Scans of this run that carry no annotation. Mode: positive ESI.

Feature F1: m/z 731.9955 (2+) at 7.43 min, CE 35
104.993 782
128.954 671
186.996 887
269.000 999
270.003 49
292.961 894
351.003 47
374.964 255
433.007 165
456.968 206
538.971 190
620.975 123
702.978 91
784.981 66

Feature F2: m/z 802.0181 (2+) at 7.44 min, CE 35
104.993 329
186.996 632
187.999 18
269.000 999
270.003 47
351.003 85
433.007 383
434.010 31
515.010 295
516.013 29
597.014 66
679.017 36
761.019 11

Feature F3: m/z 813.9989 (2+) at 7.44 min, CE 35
104.993 558
128.954 490
186.996 715
269.000 999
292.961 738
351.003 69
374.964 210
433.006 302
456.968 182
515.010 99
538.971 150
620.975 83
702.978 62
784.981 47

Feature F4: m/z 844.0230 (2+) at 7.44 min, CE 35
104.993 341
105.996 25
186.996 691
188.000 121
269.000 999
270.003 294
351.003 77
352.006 35
433.007 340
434.010 209
515.010 319
516.013 295
597.013 33
598.017 41

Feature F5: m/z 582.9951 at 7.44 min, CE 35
90.977 41
104.993 943
172.980 93
186.996 848
254.984 323
269.000 999
336.987 21
351.003 50
418.991 91
433.007 84

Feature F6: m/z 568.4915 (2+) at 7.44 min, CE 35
104.993 784
128.954 999
186.996 724
188.000 47
269.000 499
270.003 55
292.961 767
293.964 62
316.922 55
374.964 192
456.968 174
538.971 202
539.975 47
620.975 118

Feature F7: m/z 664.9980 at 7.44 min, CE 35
90.977 33
104.993 844
172.980 72
186.996 945
254.984 244
269.000 999
336.987 39
351.003 105
418.991 218
433.006 325
500.994 41
515.010 28

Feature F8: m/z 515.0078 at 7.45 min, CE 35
104.993 967
186.996 769
269.000 999
351.003 27
433.007 16

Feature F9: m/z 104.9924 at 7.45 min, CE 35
52.771 61
61.622 62
64.016 999
88.683 64
92.264 64
101.596 58
104.993 360

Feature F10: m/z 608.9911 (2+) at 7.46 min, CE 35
104.993 971
128.954 983
186.996 932
269.000 701
270.003 38
292.961 999
293.964 42
374.964 261
433.007 40
456.968 214
538.971 236
620.975 194
702.978 103
784.981 35

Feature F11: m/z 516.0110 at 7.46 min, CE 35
104.993 999
105.996 125
128.954 70
186.996 701
188.000 197
269.000 791
270.003 408
292.961 22
351.003 18
352.006 16
434.010 13

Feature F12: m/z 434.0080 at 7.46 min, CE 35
104.993 999
105.996 152
128.954 13
186.996 569
188.000 222
269.000 189
270.003 150

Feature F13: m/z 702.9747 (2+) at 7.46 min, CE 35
104.993 96
128.954 999
186.996 98
234.919 15
269.000 78
292.961 752
316.922 87
374.964 278
398.926 41
456.968 260
480.929 28
538.971 174
562.933 18
620.975 27

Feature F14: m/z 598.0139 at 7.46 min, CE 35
104.993 999
105.996 99
128.954 19
186.996 840
188.000 187
269.000 986
270.003 385
271.004 12
351.003 58
352.006 34
433.007 114
434.010 100

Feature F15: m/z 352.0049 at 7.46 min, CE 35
104.993 999
105.996 233
186.996 477
188.000 304
268.999 48
270.003 81

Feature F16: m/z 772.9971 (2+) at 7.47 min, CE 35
104.993 661
128.954 584
186.996 806
269.000 999
292.961 813
351.003 57
374.964 222
433.006 227
456.968 182
515.010 58
538.971 159
620.975 101
702.978 76
784.982 51

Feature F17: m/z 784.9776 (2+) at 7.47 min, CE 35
104.993 114
128.954 999
186.996 125
269.000 116
292.961 906
316.922 89
374.964 238
398.926 45
456.968 276
480.929 31
538.971 365
562.932 21
620.975 147
702.979 21

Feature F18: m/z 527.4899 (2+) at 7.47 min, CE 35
104.993 652
128.954 999
186.996 590
188.000 42
269.000 389
270.003 40
292.961 658
293.964 61
316.922 40
374.964 170
456.968 147
538.971 158
539.975 34
620.975 63

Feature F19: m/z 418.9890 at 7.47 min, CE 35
90.977 97
104.993 999
172.980 124
186.996 621
254.984 142
269.000 153

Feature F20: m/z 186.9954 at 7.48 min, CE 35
104.993 999

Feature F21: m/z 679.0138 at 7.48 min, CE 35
104.993 720
186.996 835
269.000 999
270.003 12
351.003 113
433.007 414
515.010 76

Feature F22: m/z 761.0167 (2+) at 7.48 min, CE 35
104.993 362
186.996 704
269.000 999
270.003 14
351.003 68
433.007 411
515.010 292
597.014 22

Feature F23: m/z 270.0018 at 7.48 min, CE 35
62.982 12
104.993 999
105.996 404
186.996 62
187.999 99

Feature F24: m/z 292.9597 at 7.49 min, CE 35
62.982 30
128.954 999

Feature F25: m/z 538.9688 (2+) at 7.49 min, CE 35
104.993 28
128.954 999
186.996 26
234.919 13
269.000 16
292.961 638
316.922 35
374.964 114
398.926 15
456.968 31
480.929 10

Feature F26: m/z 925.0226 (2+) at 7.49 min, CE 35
104.993 253
186.996 610
269.000 999
270.003 12
351.003 71
433.007 392
515.010 472
597.014 127
679.017 45

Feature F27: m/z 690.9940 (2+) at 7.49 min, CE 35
104.993 959
128.954 780
186.996 999
269.000 867
270.003 45
292.961 979
293.964 41
374.964 278
433.006 82
456.968 219
538.971 196
620.975 134
702.978 101
784.982 68

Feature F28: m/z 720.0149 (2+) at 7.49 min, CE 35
104.993 386
186.996 666
188.000 19
269.000 999
270.003 45
351.003 78
433.007 377
434.010 31
515.010 275
516.013 28
597.014 52
679.017 22

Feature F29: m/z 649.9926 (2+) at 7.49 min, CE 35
104.993 956
128.954 855
186.996 982
269.000 787
270.003 38
292.961 999
293.964 41
374.964 286
433.007 51
456.968 223
538.971 214
620.975 156
702.978 112
784.982 63

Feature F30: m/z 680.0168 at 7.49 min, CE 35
104.993 914
105.996 82
128.954 12
186.996 916
188.000 188
269.000 999
270.003 362
271.004 18
351.003 98
352.006 55
433.007 308
434.010 268
515.010 47
516.014 52

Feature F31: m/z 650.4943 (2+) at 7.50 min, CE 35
104.993 999
128.954 910
186.996 942
188.000 68
269.000 698
270.003 79
292.961 954
293.964 84
374.964 263
433.007 44
456.968 180
538.971 180
620.975 130
702.978 86

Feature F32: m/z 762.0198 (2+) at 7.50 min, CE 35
104.993 433
105.996 35
186.996 752
188.000 139
269.000 999
270.003 314
271.004 21
351.003 71
352.007 32
433.007 360
434.010 268
515.010 216
516.013 231
597.013 20

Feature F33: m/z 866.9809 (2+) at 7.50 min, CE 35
104.993 115
128.954 956
186.996 139
269.000 144
292.961 999
316.922 67
374.964 251
398.926 42
456.968 222
480.929 26
538.971 346
562.933 17
620.975 279
702.978 96

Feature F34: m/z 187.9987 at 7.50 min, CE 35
104.993 999
105.996 746

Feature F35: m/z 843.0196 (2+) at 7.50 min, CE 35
104.993 274
186.997 621
269.000 999
270.003 12
351.003 82
433.007 376
515.011 437
597.014 51
679.018 16

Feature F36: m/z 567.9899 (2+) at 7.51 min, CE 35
104.993 865
128.954 999
186.996 858
188.000 31
269.000 594
270.003 34
292.961 913
293.964 42
374.965 242
433.007 32
456.968 203
538.971 250
620.975 161
702.978 64

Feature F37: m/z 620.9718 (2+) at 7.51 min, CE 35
104.993 59
128.954 999
186.996 59
234.919 16
269.000 42
292.961 647
316.922 66
374.964 209
398.926 28
456.968 138
480.929 19
538.971 40
644.936 11

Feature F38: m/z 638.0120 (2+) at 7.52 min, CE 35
104.993 495
186.996 722
188.000 25
269.000 999
270.003 48
351.003 77
433.007 353
434.010 33
515.010 213
516.013 22
597.014 27

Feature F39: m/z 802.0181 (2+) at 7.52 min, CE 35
104.993 334
186.996 641
188.000 20
269.000 999
270.003 47
351.003 80
433.007 401
434.010 28
515.010 310
516.014 28
597.014 73
679.017 40
761.020 12

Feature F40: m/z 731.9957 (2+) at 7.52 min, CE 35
104.993 819
128.954 686
186.996 891
269.000 999
270.003 43
292.961 898
351.003 49
374.964 260
433.007 162
456.968 211
538.971 204
620.975 136
702.978 94
784.981 70

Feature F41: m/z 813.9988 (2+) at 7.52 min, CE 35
104.993 566
128.954 499
186.996 716
269.000 999
292.961 744
351.003 71
374.964 209
433.006 284
456.968 175
515.010 99
538.971 152
620.975 88
702.978 63
784.981 52

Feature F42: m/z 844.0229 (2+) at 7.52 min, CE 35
104.993 344
105.996 28
186.996 708
188.000 123
269.000 999
270.003 289
351.003 77
352.007 30
433.007 327
434.010 187
515.010 294
516.013 262
597.014 35
598.017 40

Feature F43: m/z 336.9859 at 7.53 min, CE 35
90.977 130
104.993 999
172.980 165
186.996 523
254.984 58
268.999 33

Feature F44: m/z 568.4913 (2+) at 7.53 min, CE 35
104.993 799
128.954 999
186.996 720
187.999 53
269.000 485
270.003 56
292.961 777
293.964 71
316.922 52
374.964 207
456.968 183
538.971 185
539.974 44
620.974 124

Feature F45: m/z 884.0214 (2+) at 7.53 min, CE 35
104.993 291
186.996 586
188.000 14
269.000 999
270.003 38
351.003 86
433.007 414
434.010 28
515.010 353
516.013 29
597.013 87
679.017 54
761.020 20
843.023 10

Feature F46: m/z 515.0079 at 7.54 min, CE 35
104.993 947
186.996 777
269.000 999
351.003 27
433.007 17

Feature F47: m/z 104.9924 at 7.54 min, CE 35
56.028 58
59.034 65
64.016 999
104.993 315

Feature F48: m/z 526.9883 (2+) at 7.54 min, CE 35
104.993 735
128.954 999
186.996 711
188.000 22
269.000 517
270.003 26
292.961 747
293.964 32
374.964 202
433.007 29
456.968 189
538.971 208
620.975 104
702.979 23

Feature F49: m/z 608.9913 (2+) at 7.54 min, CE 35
104.993 978
128.954 977
186.996 940
269.000 684
270.003 34
292.961 999
293.964 43
374.964 263
433.007 38
456.968 221
538.971 245
620.975 192
702.978 110
784.982 43

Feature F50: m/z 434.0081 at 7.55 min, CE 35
104.993 999
105.996 154
128.954 14
186.996 585
188.000 236
269.000 200
270.003 164

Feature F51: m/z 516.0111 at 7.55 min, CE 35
104.993 999
105.996 121
128.954 61
186.996 734
188.000 199
269.000 844
270.003 431
292.961 23
351.003 18
352.007 16
433.007 10
434.010 15

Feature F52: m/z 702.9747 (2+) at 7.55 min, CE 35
104.993 90
128.954 999
186.996 94
234.919 14
269.000 82
292.961 774
316.922 84
374.964 286
398.926 39
456.968 278
480.929 30
538.971 180
562.933 18
620.975 30

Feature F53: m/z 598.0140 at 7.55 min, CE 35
104.993 999
105.996 97
128.954 19
186.996 842
188.000 184
269.000 959
270.003 378
271.004 13
351.003 52
352.007 32
433.007 108
434.010 94

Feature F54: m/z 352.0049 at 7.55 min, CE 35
104.993 999
105.996 239
186.996 464
188.000 299
269.000 42
270.003 81

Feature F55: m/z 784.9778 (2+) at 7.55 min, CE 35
104.993 115
128.954 999
186.996 124
269.000 117
292.961 878
316.922 80
374.964 226
398.926 47
456.968 271
480.929 34
538.971 357
562.933 22
620.975 151
702.978 22

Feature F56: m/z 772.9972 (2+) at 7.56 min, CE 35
104.993 643
128.954 561
186.996 836
269.000 999
292.961 792
351.003 61
374.964 226
433.007 225
456.968 184
515.010 59
538.971 158
620.975 101
702.978 72
784.981 57

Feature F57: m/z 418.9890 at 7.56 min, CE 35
90.977 91
104.993 999
149.024 11
172.980 121
186.996 572
254.984 117
269.000 133

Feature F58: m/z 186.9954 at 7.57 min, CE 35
104.993 999

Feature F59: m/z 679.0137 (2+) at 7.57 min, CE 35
104.993 390
186.997 735
269.000 999
270.003 13
351.003 108
433.007 479
515.010 213

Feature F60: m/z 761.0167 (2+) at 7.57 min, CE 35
104.993 369
186.996 731
269.000 999
270.003 15
351.003 71
433.007 411
515.010 303
597.014 23

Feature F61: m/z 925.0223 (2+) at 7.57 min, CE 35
104.993 230
186.996 579
269.000 999
270.003 12
351.003 76
433.007 387
515.010 447
597.014 117
679.017 40

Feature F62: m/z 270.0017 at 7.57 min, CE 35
62.982 11
104.993 999
105.996 412
186.996 65
187.999 95

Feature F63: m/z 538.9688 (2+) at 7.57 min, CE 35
104.993 26
128.954 999
186.996 22
234.919 11
269.000 14
292.961 609
316.922 29
374.964 105
398.926 12
456.968 29

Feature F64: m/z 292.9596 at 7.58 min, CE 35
62.982 31
128.954 999

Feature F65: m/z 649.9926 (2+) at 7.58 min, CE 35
104.993 973
128.954 852
186.996 996
269.000 784
270.003 37
292.961 999
293.964 42
374.964 270
433.006 46
456.968 214
538.971 216
620.975 160
702.978 115
784.982 60

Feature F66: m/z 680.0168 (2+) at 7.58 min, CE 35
104.993 467
105.996 41
186.996 794
188.000 161
269.000 999
270.003 342
271.004 20
351.003 93
352.007 53
433.007 384
434.010 334
435.011 15
515.010 146
516.014 152

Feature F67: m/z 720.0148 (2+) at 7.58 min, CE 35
104.993 383
186.996 669
188.000 21
269.000 999
270.003 48
351.003 77
433.007 361
434.010 30
515.010 266
516.013 25
597.014 49
679.017 22

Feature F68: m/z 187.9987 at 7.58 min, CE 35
104.993 999
105.996 769
115.124 12

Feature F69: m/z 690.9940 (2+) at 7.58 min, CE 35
104.993 932
128.954 750
186.996 999
269.000 836
270.003 43
292.961 973
293.964 40
374.964 273
433.007 81
456.968 220
538.971 202
620.975 144
702.978 104
784.981 63

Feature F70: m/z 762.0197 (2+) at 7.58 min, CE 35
104.993 444
105.996 36
186.996 768
188.000 143
269.000 999
270.003 319
271.004 21
351.003 68
352.007 29
433.007 367
434.010 253
515.010 216
516.013 222
597.014 19

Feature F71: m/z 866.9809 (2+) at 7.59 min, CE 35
104.993 110
128.954 923
186.996 133
269.000 138
292.961 999
316.922 62
374.964 269
398.926 41
456.968 237
480.929 27
538.971 366
562.932 18
620.975 277
702.978 93

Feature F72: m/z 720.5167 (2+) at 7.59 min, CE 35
104.993 413
105.996 13
186.996 682
188.000 46
269.000 999
270.003 105
271.004 16
351.003 77
433.007 361
434.010 62
515.010 247
516.013 59
597.013 46
679.016 17

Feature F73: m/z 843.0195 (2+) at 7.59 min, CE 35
104.993 268
186.996 622
269.000 999
270.003 13
351.003 83
433.007 399
515.011 471
597.014 59
679.018 17

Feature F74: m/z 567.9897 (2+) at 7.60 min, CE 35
104.993 856
128.954 999
186.996 808
188.000 30
269.000 586
270.003 32
292.961 879
293.964 39
374.964 237
433.007 34
456.968 210
538.971 260
620.975 169
702.978 62

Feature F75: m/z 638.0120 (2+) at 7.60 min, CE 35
104.993 462
186.996 725
188.000 23
269.000 999
270.003 49
351.003 76
433.006 359
434.010 30
515.010 214
516.013 22
597.014 25

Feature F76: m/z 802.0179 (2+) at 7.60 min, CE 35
104.993 316
186.996 602
188.000 15
269.000 999
270.003 43
351.003 86
433.007 398
434.010 29
515.010 309
516.014 28
597.014 70
679.017 39
761.020 11

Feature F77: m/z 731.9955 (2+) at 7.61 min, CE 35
104.993 783
128.954 644
186.996 884
269.000 999
270.003 44
292.961 888
351.003 47
374.964 242
433.007 167
456.968 210
538.971 190
620.975 124
702.978 81
784.982 62

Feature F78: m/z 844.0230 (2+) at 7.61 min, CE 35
104.993 329
105.996 24
186.996 693
188.000 125
269.000 999
270.003 290
351.003 79
352.007 32
433.007 336
434.010 216
515.010 310
516.013 307
597.014 34
598.017 44

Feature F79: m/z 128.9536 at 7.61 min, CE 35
61.974 176
62.982 576
84.964 14
128.954 999

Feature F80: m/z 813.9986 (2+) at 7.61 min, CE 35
104.993 545
128.954 472
186.996 719
269.000 999
292.961 717
351.003 79
374.964 187
433.006 315
456.968 181
515.010 105
538.971 141
620.975 89
702.978 66
784.982 48

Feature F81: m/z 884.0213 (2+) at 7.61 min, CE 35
104.993 276
128.954 20
186.996 574
269.000 999
270.003 43
292.961 18
351.003 85
433.006 424
434.010 29
515.010 347
516.013 28
597.014 84
679.017 48
761.020 18

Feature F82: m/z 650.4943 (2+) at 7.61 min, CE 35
104.993 999
128.954 958
186.996 978
188.000 67
269.000 711
270.003 84
292.961 947
293.964 82
374.964 254
433.006 54
456.968 214
538.971 180
620.975 142
702.978 103

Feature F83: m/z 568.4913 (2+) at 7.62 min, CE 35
104.993 764
128.954 999
186.996 672
187.999 47
269.000 491
270.003 48
292.961 738
293.964 64
316.922 74
374.964 189
456.968 156
538.971 185
620.975 108
702.978 40

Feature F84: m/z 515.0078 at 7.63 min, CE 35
104.993 948
186.996 763
269.000 999
351.003 31
433.007 17

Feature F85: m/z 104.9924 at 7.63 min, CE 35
54.966 127
64.016 999
71.914 134
104.993 528

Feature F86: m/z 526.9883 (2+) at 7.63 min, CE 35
104.993 731
128.954 999
186.996 712
187.999 23
269.000 513
270.003 26
292.961 780
293.964 30
374.964 213
433.006 31
456.968 199
538.971 216
620.975 109
702.978 22

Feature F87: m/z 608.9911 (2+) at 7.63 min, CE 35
104.993 968
128.954 998
186.996 987
269.000 731
270.003 39
292.961 999
293.964 42
316.922 35
374.964 272
456.968 229
538.971 264
620.975 208
702.978 111
784.982 42

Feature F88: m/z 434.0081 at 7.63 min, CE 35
104.993 999
105.996 154
128.954 24
186.996 579
188.000 218
269.000 194
270.003 156

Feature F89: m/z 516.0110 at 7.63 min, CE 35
104.993 999
105.996 119
128.954 138
186.996 723
188.000 200
269.000 844
270.003 415
292.961 47
351.003 20
352.006 16
434.010 15

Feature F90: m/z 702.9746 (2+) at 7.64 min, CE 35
104.993 59
128.954 999
186.996 61
234.919 10
269.000 47
292.961 763
316.922 53
374.964 278
398.926 26
456.968 270
480.929 18
538.971 178
562.933 11
620.975 23

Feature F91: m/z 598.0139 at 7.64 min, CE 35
104.993 999
105.996 106
128.954 45
186.996 842
188.000 191
269.000 985
270.003 400
292.961 20
351.003 49
352.007 32
433.006 102
434.010 100

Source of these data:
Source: Vibrio cholerae
Mass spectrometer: Thermo Fusion Orbitrap
Material: bacterial cells
Strain: N16961 background
Method: hilic pos
This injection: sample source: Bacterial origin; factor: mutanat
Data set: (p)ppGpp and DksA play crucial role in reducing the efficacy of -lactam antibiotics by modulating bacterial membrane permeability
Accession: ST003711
